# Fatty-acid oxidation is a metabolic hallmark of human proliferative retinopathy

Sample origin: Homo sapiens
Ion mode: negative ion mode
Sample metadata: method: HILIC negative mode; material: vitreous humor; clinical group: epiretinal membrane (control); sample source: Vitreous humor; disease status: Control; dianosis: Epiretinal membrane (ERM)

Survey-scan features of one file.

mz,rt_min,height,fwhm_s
448.260,4.41,1.9e5,3
618.353,4.41,1.5e5,2
533.310,4.41,1.4e5,1
207.079,4.41,1.3e5,2
383.234,4.41,2.2e5,9
141.071,4.42,2.2e5,23
84.991,4.42,2.1e5,8
347.213,4.42,1.9e5,3
112.986,4.42,5.7e5,20
163.025,4.43,5.6e5,6
235.112,4.43,3.4e5,29
507.295,4.43,2.0e5,5
555.375,4.43,1.8e5,6
408.265,4.43,1.7e5,4
727.364,4.43,1.7e5,5
287.098,4.43,1.6e5,7
103.004,4.43,3.1e5,4
174.041,4.43,2.5e5,6
528.355,4.43,2.0e5,7
382.202,4.43,1.8e5,3
636.363,4.43,1.3e5,3
449.292,4.43,1.2e6,28
509.313,4.43,3.1e5,9
424.260,4.43,2.1e5,5
303.005,4.43,1.8e5,3
469.270,4.43,1.6e5,3
365.242,4.43,1.4e5,2
485.313,4.44,1.7e6,28
263.013,4.44,1.1e6,26
554.372,4.44,6.0e5,28
420.265,4.44,3.1e5,26
453.286,4.44,2.5e5,4
246.981,4.44,2.4e5,7
492.334,4.44,1.6e5,5
409.278,4.44,1.5e5,2
235.065,4.44,1.6e5,4
524.311,4.44,1.4e5,2
408.284,4.45,8.7e5,28
179.056,4.45,7.2e5,7
76.970,4.45,5.3e5,5
149.046,4.45,1.7e5,2
339.050,4.45,1.4e5,2
113.022,4.45,1.7e6,1
471.297,4.45,6.6e5,27
553.338,4.45,2.6e5,11
207.059,4.45,1.7e5,5
199.171,4.46,1.7e5,2
116.072,4.46,2.6e5,24
202.027,4.46,1.5e5,1
141.012,4.46,1.4e6,3
525.308,4.46,1.4e5,9
464.310,4.47,1.8e5,3
203.018,4.47,1.8e5,4
157.012,4.47,4.0e5,6
217.033,4.49,4.1e5,4
347.212,4.49,1.5e5,5
192.070,4.49,7.4e5,29
523.328,4.49,4.0e5,27
75.009,4.49,2.8e5,6
568.387,4.49,2.0e5,2
496.281,4.49,1.8e5,7
289.073,4.49,1.7e5,6
410.988,4.49,1.5e5,2
141.012,4.50,1.3e6,6
321.197,4.50,1.8e5,12
463.307,4.50,6.9e5,28
255.233,4.50,5.1e5,174
580.387,4.50,1.9e5,2
492.334,4.50,1.8e5,2
366.226,4.50,1.7e5,2
207.059,4.50,1.7e5,3
507.296,4.50,1.7e5,6
213.075,4.50,2.4e5,3
381.010,4.50,2.3e5,4
261.128,4.50,2.0e5,9
179.038,4.50,1.5e5,2
600.385,4.50,1.4e5,3
207.080,4.51,2.0e5,7
418.249,4.51,2.0e5,4
567.355,4.51,1.6e5,2
474.323,4.51,1.4e5,1
497.313,4.52,1.4e6,27
414.255,4.52,3.4e5,29
541.338,4.52,2.4e5,5
130.944,4.52,1.5e5,1
83.036,4.53,1.6e5,3
272.090,4.53,3.1e5,15
436.279,4.53,1.3e5,3
443.255,4.53,1.3e5,3
87.009,4.53,3.8e5,6
391.239,4.53,2.3e5,16
448.260,4.53,2.3e5,5
472.300,4.53,1.8e5,3
495.334,4.53,1.5e5,3
270.102,4.53,1.5e5,4
141.006,4.54,2.3e5,2
175.033,4.54,1.6e5,5
447.276,4.54,1.9e5,9
235.018,4.54,1.4e5,4
175.036,4.55,4.0e5,17
382.250,4.55,2.2e5,2
207.059,4.55,1.6e5,2
392.234,4.55,1.4e5,2
115.997,4.55,1.3e5,2
141.012,4.55,1.2e6,7
537.344,4.55,9.0e5,29
286.105,4.55,4.0e5,28
552.358,4.55,1.5e5,1
476.339,4.56,4.5e5,29
431.281,4.56,2.8e5,7
461.292,4.56,2.5e5,16
84.991,4.56,1.7e5,2
727.364,4.56,1.5e5,1
691.388,4.57,2.8e5,28
213.075,4.58,3.0e5,2
166.044,4.58,1.5e5,5
524.330,4.58,1.4e5,2
243.031,4.58,2.3e5,17
132.996,4.58,1.8e5,8
425.244,4.58,1.4e5,2
480.286,4.59,4.0e5,26
498.315,4.59,3.9e5,26
267.091,4.59,3.6e5,29
507.333,4.59,1.4e5,1
454.271,4.59,3.5e5,26
540.355,4.59,2.0e5,9
195.058,4.59,2.0e5,5
207.059,4.59,1.9e5,4
643.365,4.59,1.8e5,3
202.026,4.59,1.5e5,2
428.255,4.59,1.4e5,5
468.305,4.60,2.1e5,17
141.012,4.61,1.2e6,7
365.242,4.61,1.6e5,2
438.276,4.61,1.5e5,4
76.970,4.61,5.5e5,3
116.973,4.61,3.9e5,7
673.378,4.62,1.4e5,12
348.070,4.62,1.4e5,3
257.070,4.62,1.8e6,25
364.239,4.62,8.5e5,28
435.276,4.62,5.7e5,28
112.986,4.62,4.6e5,8
326.089,4.62,3.9e5,4
617.350,4.62,3.3e5,16
426.295,4.62,2.2e5,4
138.020,4.62,2.2e5,13
214.079,4.62,1.6e5,10
482.320,4.62,1.4e5,3
493.318,4.63,1.0e6,17
432.265,4.63,3.0e5,10
538.346,4.63,2.8e5,16
213.075,4.63,2.7e5,12
202.987,4.63,2.0e5,10
477.323,4.63,1.4e5,3
175.051,4.63,4.5e5,30
475.307,4.63,4.1e5,28
174.059,4.63,4.0e5,30
273.241,4.63,1.4e5,5
178.043,4.64,1.7e5,11
331.000,4.64,1.5e5,3
618.353,4.64,1.3e5,4
287.106,4.64,1.3e5,2
334.144,4.64,2.8e5,17
436.279,4.64,1.6e5,3
132.012,4.64,1.5e5,6
263.107,4.65,3.0e5,15
207.060,4.65,1.7e5,6
270.102,4.65,1.5e5,3
492.334,4.65,1.4e5,2
108.996,4.65,1.2e6,18
478.271,4.65,2.0e5,12
489.323,4.65,1.7e5,12
479.302,4.65,1.6e5,3
117.001,4.65,3.5e5,18
250.109,4.65,3.4e5,27
283.029,4.65,2.3e5,18
83.036,4.67,1.5e5,9
463.270,4.67,1.4e5,2
119.017,4.68,1.5e6,32
390.255,4.68,8.1e5,29
459.313,4.68,4.1e5,22
299.006,4.68,3.8e5,34
450.276,4.68,2.5e5,6
218.007,4.68,2.0e5,8
239.059,4.68,1.8e5,7
207.080,4.68,1.8e5,6
273.082,4.68,1.5e5,4
377.187,4.68,1.4e5,3
141.012,4.68,1.1e6,5
425.292,4.68,8.7e5,29
169.018,4.68,4.0e5,31
212.065,4.68,3.6e5,19
450.323,4.68,3.2e5,26
494.320,4.68,2.7e5,16
539.323,4.68,2.1e5,4
304.170,4.68,2.0e5,7
203.023,4.68,1.8e5,14
464.310,4.68,1.6e5,1
175.036,4.68,4.4e5,15
